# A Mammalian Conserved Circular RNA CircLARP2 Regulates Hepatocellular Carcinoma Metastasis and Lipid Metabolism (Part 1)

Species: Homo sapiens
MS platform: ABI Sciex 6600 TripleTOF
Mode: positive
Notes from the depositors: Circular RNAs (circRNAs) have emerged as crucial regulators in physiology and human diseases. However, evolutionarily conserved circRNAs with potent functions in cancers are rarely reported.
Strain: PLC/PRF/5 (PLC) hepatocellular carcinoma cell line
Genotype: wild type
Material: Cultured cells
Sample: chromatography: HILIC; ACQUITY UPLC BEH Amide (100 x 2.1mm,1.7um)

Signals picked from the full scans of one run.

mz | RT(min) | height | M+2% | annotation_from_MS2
475.295 | 0.42 | 4.3e4 | - | C28H44O4P+
647.454 | 0.44 | 7.2e4 | 9 |
663.454 | 0.46 | 3.9e6 | 8 |
219.174 | 0.46 | 8.5e5 | 2 |
607.390 | 0.46 | 4.9e5 | 8 |
684.201 | 0.46 | 1.4e5 | 48 |
680.478 | 0.46 | 1.0e5 | 9 |
551.324 | 0.46 | 9.2e4 | 9 |
610.182 | 0.46 | 8.1e4 | - |
463.446 | 0.46 | 6.7e4 | - |
611.178 | 0.46 | 4.7e4 | - |
586.435 | 0.46 | 4.4e4 | - |
536.162 | 0.46 | 4.2e4 | 42 |
612.179 | 0.46 | 3.3e4 | 20 |
473.317 | 0.47 | 1.7e5 | - |
391.282 | 0.47 | 1.6e5 | 4 |
801.551 | 0.47 | 1.5e5 | 18 |
637.301 | 0.47 | 1.3e5 | 10 |
415.041 | 0.47 | 7.3e4 | 62 |
261.148 | 0.47 | 2.7e4 | - |
457.283 | 0.47 | 2.6e4 | - |
417.253 | 0.47 | 2.5e4 | - |
358.979 | 0.48 | 5.8e5 | 58 |
149.022 | 0.48 | 4.5e5 | - |
205.085 | 0.48 | 2.6e5 | - |
279.158 | 0.48 | 1.5e5 | - |
251.981 | 0.48 | 7.9e4 | 51 |
540.532 | 0.48 | 7.2e4 | - |
362.974 | 0.48 | 4.3e4 | - |
329.005 | 0.48 | 3.5e4 | - |
568.564 | 0.48 | 3.2e4 | - |
210.953 | 0.48 | 3.1e4 | - |
301.140 | 0.48 | 3.0e4 | - |
512.500 | 0.49 | 8.0e4 | - |
338.341 | 0.50 | 3.6e6 | - |
376.259 | 0.50 | 1.3e6 | 3 | C21H34N3O3+
393.283 | 0.50 | 3.2e5 | - |
244.190 | 0.50 | 1.3e5 | - | C13H26NO3+
321.315 | 0.50 | 9.1e4 | - |
366.369 | 0.50 | 3.5e4 | - |
193.158 | 0.50 | 3.5e4 | - |
282.278 | 0.51 | 4.6e6 | - |
485.288 | 0.51 | 3.0e5 | - | C29H41O6+
228.195 | 0.51 | 2.7e5 | - |
398.239 | 0.51 | 2.6e5 | - |
284.291 | 0.51 | 2.1e5 | - |
226.179 | 0.51 | 1.8e5 | - |
265.251 | 0.51 | 1.1e5 | - | C18H34O2 [M+H-H2O]+
310.308 | 0.51 | 1.1e5 | - |
507.268 | 0.51 | 8.3e4 | - |
354.334 | 0.51 | 5.8e4 | - |
414.211 | 0.51 | 5.2e4 | - |
247.241 | 0.51 | 5.1e4 | - |
502.312 | 0.51 | 4.8e4 | 6 |
421.314 | 0.51 | 4.3e4 | - |
209.151 | 0.51 | 4.2e4 | - |
173.132 | 0.51 | 4.2e4 | - |
208.169 | 0.51 | 4.1e4 | - |
685.433 | 0.51 | 3.9e4 | - |
523.243 | 0.51 | 3.6e4 | - |
198.186 | 0.51 | 3.3e4 | - |
109.101 | 0.51 | 3.1e4 | - |
175.148 | 0.51 | 2.9e4 | - |
163.147 | 0.51 | 2.8e4 | - |
133.100 | 0.51 | 2.6e4 | - |
408.304 | 0.51 | 2.6e4 | - |
341.304 | 0.52 | 1.0e6 | - | C21H41O3+
280.263 | 0.52 | 4.5e5 | - |
256.262 | 0.52 | 3.8e5 | - |
359.314 | 0.52 | 1.8e5 | - |
314.273 | 0.52 | 1.2e5 | - |
381.293 | 0.52 | 8.9e4 | - |
352.318 | 0.52 | 8.3e4 | - |
263.235 | 0.52 | 8.1e4 | - | C18H31O+
217.107 | 0.52 | 4.2e4 | - |
172.131 | 0.52 | 3.1e4 | - |
245.225 | 0.52 | 2.8e4 | - |
313.272 | 0.54 | 5.9e5 | 3 |
355.283 | 0.54 | 3.0e5 | - |
336.325 | 0.54 | 1.9e5 | - |
331.283 | 0.54 | 1.2e5 | - |
267.268 | 0.54 | 6.8e4 | - |
239.235 | 0.54 | 5.5e4 | - |
298.271 | 0.54 | 5.3e4 | - | C18H36NO2+
373.293 | 0.54 | 5.2e4 | - |
319.298 | 0.54 | 3.4e4 | - |
200.199 | 0.54 | 3.4e4 | - |
272.257 | 0.55 | 3.3e5 | - | C16H34NO2+
254.248 | 0.55 | 6.8e4 | - |
294.241 | 0.55 | 3.4e4 | - | C18H32NO2+
415.210 | 0.55 | 3.0e4 | - |
435.392 | 0.56 | 6.2e4 | - |
278.246 | 0.56 | 5.4e4 | - | C18H32NO+
491.454 | 0.56 | 4.7e4 | - |
526.425 | 0.56 | 4.1e4 | - |
288.253 | 0.56 | 2.8e4 | - | C16H34NO3+
355.061 | 0.56 | 2.5e4 | - |
358.365 | 0.57 | 1.6e5 | - |
356.350 | 0.57 | 8.6e4 | - |
288.288 | 0.57 | 4.6e4 | - |
570.453 | 0.57 | 4.2e4 | - |
295.210 | 0.57 | 3.5e4 | - |
251.184 | 0.57 | 3.4e4 | - |
219.113 | 0.57 | 3.2e4 | - |
600.464 | 0.57 | 2.9e4 | - |
316.318 | 0.57 | 2.8e4 | - |
556.438 | 0.57 | 2.7e4 | - |
237.168 | 0.57 | 2.6e4 | - |
281.194 | 0.57 | 2.4e4 | - |
325.245 | 0.57 | 2.4e4 | - |
786.600 | 0.58 | 1.4e6 | 14 | C44H85NO8P+
784.582 | 0.58 | 2.1e5 | - |
782.567 | 0.58 | 1.3e5 | - |
792.586 | 0.58 | 9.9e4 | - |
808.579 | 0.58 | 9.5e4 | - |
806.568 | 0.58 | 9.4e4 | - |
790.573 | 0.58 | 7.1e4 | - |
768.585 | 0.58 | 6.8e4 | - |
770.602 | 0.58 | 5.7e4 | - |
810.592 | 0.58 | 4.8e4 | - |
766.568 | 0.58 | 4.6e4 | - | C44H81NO7P+
832.581 | 0.58 | 4.0e4 | - | C46H84NNaO8P+
756.551 | 0.58 | 3.7e4 | - | PC 34:3, C42H78NO8P [M+H]+
780.547 | 0.58 | 3.6e4 | - | C42H80NNaO8P+
812.610 | 0.58 | 3.4e4 | - |
742.571 | 0.58 | 2.9e4 | - |
760.585 | 0.59 | 2.9e6 | 9 |
732.553 | 0.59 | 1.3e6 | 10 |
758.568 | 0.59 | 8.3e5 | - | C42H80NO8P [M+H]+
746.587 | 0.59 | 2.5e5 | - |
718.570 | 0.59 | 1.8e5 | - |
744.586 | 0.59 | 1.4e5 | - |
747.601 | 0.59 | 8.5e4 | - |
730.534 | 0.59 | 7.9e4 | - |
704.519 | 0.59 | 7.7e4 | - |
774.597 | 0.59 | 6.8e4 | - |
716.554 | 0.59 | 6.3e4 | - | C40H78NO7P [M+H]+
184.073 | 0.59 | 6.3e4 | - |
748.573 | 0.59 | 3.4e4 | - |
690.535 | 0.59 | 2.7e4 | - | C38H77NO7P+
754.534 | 0.59 | 2.6e4 | - |
800.612 | 0.59 | 2.4e4 | 25 |
706.534 | 0.61 | 1.4e5 | 11 | C38H77NO8P+
678.503 | 0.61 | 3.9e4 | - | C36H72NO8P [M+H]+
362.326 | 0.61 | 2.5e4 | - |
290.268 | 0.63 | 6.7e4 | - |
286.309 | 0.64 | 3.0e4 | - |
346.329 | 0.64 | 2.5e4 | - |
302.305 | 0.65 | 4.9e5 | 2 |
330.336 | 0.65 | 2.9e5 | 3 | C20H44NO2+
703.573 | 0.65 | 2.5e5 | 11 |
246.243 | 0.65 | 1.8e5 | - |
701.554 | 0.65 | 4.0e4 | - | C39H77N2O6P [M+H]+
258.278 | 0.65 | 3.7e4 | - |
663.451 | 0.68 | 3.5e4 | - |
282.279 | 0.70 | 2.0e5 | - |
338.340 | 0.70 | 9.7e4 | - |
341.303 | 0.70 | 6.5e4 | 4 |
280.262 | 0.71 | 3.0e4 | - |
219.173 | 0.71 | 2.5e4 | - |
355.060 | 0.75 | 2.9e4 | 6 |
134.080 | 0.83 | 6.6e4 | - | C5H12NO3+
116.070 | 0.83 | 5.3e4 | - |
79.020 | 0.92 | 1.0e5 | - |
123.054 | 1.00 | 1.3e6 | - |
356.351 | 1.00 | 7.8e4 | - |
358.367 | 1.01 | 1.4e5 | 4 | C22H48NO2+
80.049 | 1.01 | 4.0e4 | - |
330.336 | 1.05 | 6.0e5 | 2 |
120.065 | 1.05 | 2.9e4 | - |
316.319 | 1.07 | 4.0e4 | - |
302.305 | 1.11 | 9.8e5 | 2 |
239.148 | 1.14 | 1.1e5 | - |
346.329 | 1.15 | 4.2e4 | 3 |
274.274 | 1.18 | 2.5e6 | 2 |
130.085 | 1.21 | 7.2e4 | - | C6H12NO2+
318.299 | 1.22 | 2.0e5 | - |
300.200 | 1.27 | 4.9e4 | - |
283.175 | 1.28 | 1.6e5 | - | C12H26O7 [M+H]+
362.326 | 1.28 | 2.8e4 | 3 |
246.242 | 1.29 | 4.0e5 | - |
344.227 | 1.41 | 1.0e5 | 2 |
327.200 | 1.41 | 8.8e4 | 3 |
218.210 | 1.47 | 1.0e5 | 2 | C12H28NO2+
262.237 | 1.52 | 4.1e4 | 2 |
371.226 | 1.54 | 2.9e4 | - |
388.253 | 1.55 | 7.9e4 | 3 |
290.268 | 1.62 | 1.5e5 | - |
298.097 | 1.64 | 5.9e5 | 4 | 5'-methylthioadenosine, C11H15N5O3S [M+H]+
136.061 | 1.66 | 5.8e4 | - |
432.278 | 1.69 | 5.0e4 | 5 |
152.070 | 1.71 | 5.7e4 | - | C8H10NO2+
144.065 | 1.71 | 2.3e4 | - |
170.081 | 1.77 | 1.1e5 | - | pyridoxine, C8H11NO3 [M+H]+
282.278 | 1.82 | 6.5e4 | 2 |
476.304 | 1.82 | 3.1e4 | 5 |
300.289 | 1.82 | 2.4e4 | - |
202.179 | 1.86 | 3.3e4 | - | 4-Hydroxy-1-(2-hydroxyethyl)-2,2,6,6-tetramethylpiperidine, C11H23NO2 [M+H]+
284.331 | 1.88 | 3.4e4 | - |
212.117 | 1.97 | 3.0e4 | - |
758.569 | 2.03 | 1.3e5 | - |
746.589 | 2.03 | 4.3e4 | - |
732.553 | 2.09 | 3.1e5 | 11 |
234.185 | 2.12 | 4.0e4 | - |
706.536 | 2.15 | 4.0e4 | 11 | C38H76NO8P [M+H]+
286.309 | 2.19 | 7.2e4 | 2 |
367.131 | 2.23 | 3.1e4 | 6 |
258.279 | 2.25 | 1.6e5 | 1 |
816.586 | 2.29 | 3.2e4 | - |
790.574 | 2.30 | 8.9e4 | - |
818.603 | 2.31 | 5.3e4 | - |
820.616 | 2.31 | 2.4e4 | 30 |
230.246 | 2.32 | 2.9e5 | 1 |
792.588 | 2.32 | 1.1e5 | - |
766.573 | 2.32 | 6.0e4 | - |
832.583 | 2.32 | 5.1e4 | - | C46H84NNaO8P+
834.595 | 2.32 | 3.4e4 | - |
794.602 | 2.33 | 5.7e4 | - | PC O-38:5, C46H84NO7P [M+H]+
806.568 | 2.34 | 1.1e5 | - |
808.581 | 2.34 | 9.5e4 | - |
768.586 | 2.34 | 6.6e4 | - | PC O-36:4, C44H82NO7P [M+H]+
770.601 | 2.34 | 5.5e4 | - |
810.596 | 2.34 | 4.7e4 | - |
782.566 | 2.35 | 1.1e5 | - |
812.612 | 2.35 | 3.2e4 | - |
744.587 | 2.36 | 1.2e5 | - |
814.627 | 2.36 | 4.1e4 | 14 | PC 38:2, C46H88NO8P [M+H]+
742.570 | 2.36 | 2.6e4 | - |
786.601 | 2.38 | 1.2e6 | 14 |
784.583 | 2.38 | 1.5e5 | - |
716.555 | 2.38 | 6.2e4 | - |
780.549 | 2.38 | 2.6e4 | - | C44H78NO8P [M+H]+
772.587 | 2.40 | 7.1e4 | - |
760.585 | 2.41 | 2.8e6 | 8 |
758.568 | 2.41 | 7.5e5 | - |
130.158 | 2.41 | 1.0e5 | - |
774.596 | 2.41 | 4.8e4 | 13 |
756.549 | 2.41 | 3.1e4 | - |
747.599 | 2.42 | 7.7e4 | - |
690.538 | 2.42 | 2.5e4 | - |
718.569 | 2.43 | 1.4e5 | - |
730.535 | 2.43 | 7.3e4 | - |
184.073 | 2.43 | 5.7e4 | - |
732.553 | 2.44 | 1.5e6 | 10 |
754.529 | 2.45 | 3.3e4 | - |
704.519 | 2.46 | 1.1e5 | - |
706.536 | 2.47 | 2.3e5 | 9 |
692.551 | 2.47 | 2.4e4 | - |
678.505 | 2.49 | 8.3e4 | 9 |
676.454 | 2.61 | 2.8e4 | - |
318.300 | 2.61 | 2.5e4 | - |
650.438 | 2.63 | 7.3e4 | 6 |
725.556 | 2.67 | 3.0e4 | 15 |
550.347 | 2.73 | 6.4e4 | 5 | C27H53NO8P+
524.331 | 2.76 | 3.6e4 | - |
428.368 | 2.77 | 2.8e4 | - |
426.355 | 2.78 | 1.8e5 | - | C25H48NO4+
522.317 | 2.78 | 3.3e4 | - |
227.123 | 2.79 | 2.8e4 | - | C8H15N6O2+
268.103 | 2.81 | 2.0e6 | 1 |
114.065 | 2.81 | 5.2e5 | - | C4H8N3O+
400.341 | 2.81 | 4.5e5 | - | C23H46NO4+
136.061 | 2.81 | 1.1e5 | - |
398.324 | 2.83 | 8.3e4 | - | C23H44NO4+
210.133 | 2.83 | 5.4e4 | 2 |
811.665 | 2.84 | 3.8e4 | - | SM 42:3;O2, C47H91N2O6P [M+H]+
706.586 | 2.86 | 5.9e4 | 4 |
813.681 | 2.86 | 3.7e4 | 14 |
785.649 | 2.87 | 2.6e4 | 19 | SM 40:2;O2, C45H89N2O6P [M+H]+
372.310 | 2.88 | 1.5e5 | 2 |
436.352 | 2.88 | 2.4e4 | - |
729.590 | 2.89 | 1.3e5 | - |
731.602 | 2.89 | 5.5e4 | - |
434.336 | 2.89 | 3.6e4 | - |
508.371 | 2.90 | 4.3e4 | 7 |
717.587 | 2.90 | 2.5e4 | - | SM 35:1;O2, C40H81N2O6P [M+H]+
703.574 | 2.91 | 4.0e6 | 9 |
701.559 | 2.92 | 4.9e5 | - |
184.072 | 2.92 | 2.1e5 | 3 |
689.557 | 2.93 | 2.9e5 | 9 |
675.541 | 2.95 | 6.4e5 | 7 |
309.126 | 2.97 | 3.0e4 | - |
344.277 | 2.97 | 2.6e4 | - | C19H38NO4+
506.358 | 2.98 | 4.9e4 | - |
544.337 | 2.98 | 3.6e4 | - |
466.326 | 2.99 | 5.5e4 | - |
480.343 | 3.00 | 1.6e5 | 5 |
102.127 | 3.02 | 1.4e5 | - |
568.340 | 3.05 | 1.5e5 | 27 |
550.385 | 3.05 | 5.4e4 | 21 |
164.056 | 3.05 | 5.0e4 | - | C6H5N5O [M+H]+
544.337 | 3.07 | 6.2e4 | - |
546.353 | 3.07 | 2.5e4 | - |
522.355 | 3.10 | 1.6e6 | 18 |
438.296 | 3.12 | 7.8e4 | 4 | C21H45NO6P+
520.336 | 3.12 | 6.5e4 | - | LPC 18:2, C26H50NO7P [M+H]+
309.125 | 3.12 | 6.1e4 | 8 |
508.338 | 3.12 | 3.1e4 | - |
510.354 | 3.12 | 3.1e4 | 6 |
496.339 | 3.13 | 1.2e6 | 4 | LPC 16:0, C24H50NO7P [M+H]+
494.323 | 3.15 | 2.8e5 | - |
508.374 | 3.15 | 4.0e4 | - |
526.290 | 3.18 | 4.6e4 | 16 | LPE 22:6, C27H44NO7P [M+H]+
468.306 | 3.20 | 7.3e4 | 3 | LPC 14:0, C22H46NO7P [M+H]+
74.095 | 3.22 | 2.4e5 | - |
480.308 | 3.22 | 3.4e4 | - | C23H46NO7P [M+H]+
238.106 | 3.24 | 2.4e4 | - | N-lactoyl-phenylalanine, C12H15NO4 [M+H]+
627.532 | 3.27 | 5.4e5 | - |
625.519 | 3.27 | 4.1e5 | - |
653.548 | 3.27 | 2.6e4 | - |
629.547 | 3.28 | 1.4e5 | 13 |
651.531 | 3.28 | 3.5e4 | - |
623.501 | 3.28 | 2.4e4 | - |
599.502 | 3.29 | 9.3e4 | - |
602.517 | 3.31 | 2.9e4 | - |
601.517 | 3.32 | 9.3e4 | - |
603.533 | 3.33 | 2.5e5 | 8 |
575.502 | 3.35 | 1.1e5 | - |
577.516 | 3.35 | 5.7e4 | 7 |
277.118 | 3.39 | 3.0e4 | - |
247.107 | 3.48 | 3.8e5 | 1 | N-Acetyltryptophan, C13H14N2O3 [M+H]+
201.101 | 3.48 | 1.2e5 | - |
188.070 | 3.48 | 1.0e5 | - |
229.096 | 3.48 | 9.4e4 | - |
205.097 | 3.48 | 6.1e4 | - |
159.090 | 3.48 | 4.5e4 | - |
130.064 | 3.48 | 2.9e4 | - |
104.106 | 3.52 | 2.8e6 | - |
137.045 | 3.59 | 1.6e5 | - |
219.079 | 3.69 | 3.9e4 | - |
275.142 | 3.70 | 4.9e4 | - |
210.079 | 3.75 | 2.9e5 | 3 |
254.102 | 3.75 | 2.8e5 | 1 | C12H16NO5+
136.075 | 3.75 | 2.5e5 | - |
208.096 | 3.75 | 1.6e5 | - |
332.163 | 3.75 | 1.2e5 | 4 |
205.064 | 3.75 | 1.1e5 | - |
165.054 | 3.75 | 5.6e4 | - |
243.133 | 3.75 | 3.1e4 | - |
236.091 | 3.75 | 3.0e4 | - |
119.048 | 3.75 | 2.6e4 | - |
224.090 | 3.76 | 2.7e5 | 1 |
178.086 | 3.76 | 2.6e5 | 1 |
182.080 | 3.76 | 2.0e5 | - |
206.080 | 3.76 | 5.7e4 | - |
666.430 | 3.77 | 3.0e4 | 8 |
275.158 | 3.79 | 2.9e4 | 3 |
191.047 | 3.88 | 3.0e5 | 4 | C6H11N2O3S+
137.070 | 3.88 | 6.2e4 | - |
88.021 | 3.88 | 3.0e4 | 4 | C3H6NS+
246.169 | 3.90 | 1.5e6 | 1 |
266.137 | 3.92 | 2.4e4 | - | C14H20NO4+
256.104 | 3.99 | 5.3e4 | - | C9H14N5O4+
235.074 | 3.99 | 2.8e4 | 6 | C8H15N2O4S+
222.079 | 4.03 | 4.3e4 | - | C8H16NO4S+
238.093 | 4.03 | 3.9e4 | - | C9H12N5O3+
583.322 | 4.03 | 3.1e4 | 5 |
341.304 | 4.03 | 2.9e4 | - |
276.048 | 4.06 | 6.0e4 | 5 |
120.079 | 4.14 | 8.4e5 | - | C8H10N+
232.154 | 4.14 | 6.9e5 | 1 | C11H22NO4+
166.085 | 4.14 | 4.0e5 | 1 | Phenylalanine, C9H11NO2 [M+H]+
270.109 | 4.15 | 1.2e5 | 8 |
648.065 | 4.15 | 1.2e5 | 30 |
687.076 | 4.15 | 8.0e4 | 32 |
103.053 | 4.15 | 7.3e4 | - | C8H7+
211.036 | 4.15 | 4.7e4 | 10 |
484.043 | 4.15 | 3.0e4 | 27 |
473.141 | 4.15 | 3.0e4 | 16 |
188.070 | 4.16 | 3.0e5 | 1 |
205.096 | 4.16 | 8.3e4 | - |
445.031 | 4.16 | 5.6e4 | 25 |
484.039 | 4.16 | 3.6e4 | 22 |
146.059 | 4.16 | 2.5e4 | - |
241.998 | 4.17 | 6.1e5 | 12 |
260.052 | 4.17 | 2.2e5 | 8 |
281.008 | 4.17 | 1.6e5 | 15 |
204.085 | 4.17 | 7.8e4 | - |
186.075 | 4.17 | 3.8e4 | - |
582.016 | 4.17 | 2.7e4 | 36 |
543.008 | 4.18 | 6.1e4 | 33 |
138.054 | 4.18 | 4.1e4 | - | C7H8NO2+
339.973 | 4.18 | 2.9e4 | 24 |
104.106 | 4.19 | 2.4e5 | - |
437.949 | 4.19 | 5.8e4 | 24 |
614.080 | 4.19 | 4.6e4 | 30 |
411.046 | 4.20 | 5.0e4 | 23 |
509.023 | 4.21 | 8.5e4 | 25 |
580.097 | 4.21 | 7.8e4 | 29 |
132.101 | 4.23 | 1.4e5 | - | C6H14NO2+
546.113 | 4.23 | 1.2e5 | 23 |
86.095 | 4.23 | 1.2e5 | - |
475.039 | 4.24 | 2.1e5 | 24 |
377.063 | 4.24 | 2.1e5 | 18 |
840.042 | 4.24 | 6.0e4 | 50 |
742.065 | 4.24 | 3.9e4 | 47 |
644.087 | 4.24 | 2.6e4 | 38 |
208.012 | 4.25 | 9.3e5 | 12 |
768.969 | 4.25 | 1.2e5 | 50 |
670.992 | 4.25 | 1.0e5 | 40 |
